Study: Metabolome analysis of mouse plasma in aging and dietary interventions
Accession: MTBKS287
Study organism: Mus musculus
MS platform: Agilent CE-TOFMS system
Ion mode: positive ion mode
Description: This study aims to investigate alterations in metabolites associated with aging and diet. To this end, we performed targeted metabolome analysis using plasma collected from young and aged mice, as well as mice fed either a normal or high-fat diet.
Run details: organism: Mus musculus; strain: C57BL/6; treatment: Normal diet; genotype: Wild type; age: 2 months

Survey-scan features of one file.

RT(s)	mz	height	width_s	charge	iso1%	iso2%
3081	64.980	2.8e3	6	-	-	-
3081	67.342	2.7e3	6	-	-	-
3082	66.587	4.7e3	8	-	-	-
3085	93.051	5.2e3	19	-	-	-
3086	66.399	6.5e3	5	-	-	-
3086	67.025	3.3e3	12	-	-	-
3087	67.346	2.7e3	6	-	-	-
3088	66.455	5.8e3	5	-	-	-
3088	297.245	2.7e3	18	-	-	-
3089	65.860	1.1e4	4	-	-	-
3089	83.149	2.6e3	23	-	-	-
3091	65.986	8.9e3	5	-	-	-
3091	182.033	3.4e3	17	-	-	-
3091	75.080	6.6e3	885	-	-	-
3095	68.017	3.9e3	6	-	-	-
3096	66.300	7.0e3	6	-	-	-
3098	66.969	3.2e3	5	-	-	-
3099	66.029	9.0e3	6	-	-	-
3099	153.031	7.4e3	27	-	-	-
3101	116.996	5.4e3	5	-	-	-
3101	107.072	3.6e3	27	-	-	-
3101	65.958	9.4e3	5	-	-	-
3101	67.224	3.0e3	8	-	-	-
3101	297.239	2.9e3	11	-	-	-
3102	55.037	1.0e4	9	-	-	-
3102	83.149	2.7e3	16	-	-	-
3104	69.056	8.4e3	1051	-	-	-
3104	425.213	6.7e3	5	-	-	-
3109	65.864	1.2e4	5	-	-	-
3109	93.052	5.4e3	65	-	-	-
3109	68.013	4.1e3	9	-	-	-
3110	385.291	2.6e3	15	-	-	-
3112	65.841	1.2e4	9	-	-	-
3112	93.088	4.7e3	13	-	-	-
3114	162.995	4.2e3	30	-	-	-
3114	135.023	3.3e3	5	-	-	-
3115	153.035	6.6e3	5	-	-	-
3115	67.247	2.7e3	6	-	-	-
3116	66.587	4.7e3	9	-	-	-
3116	67.342	2.6e3	7	-	-	-
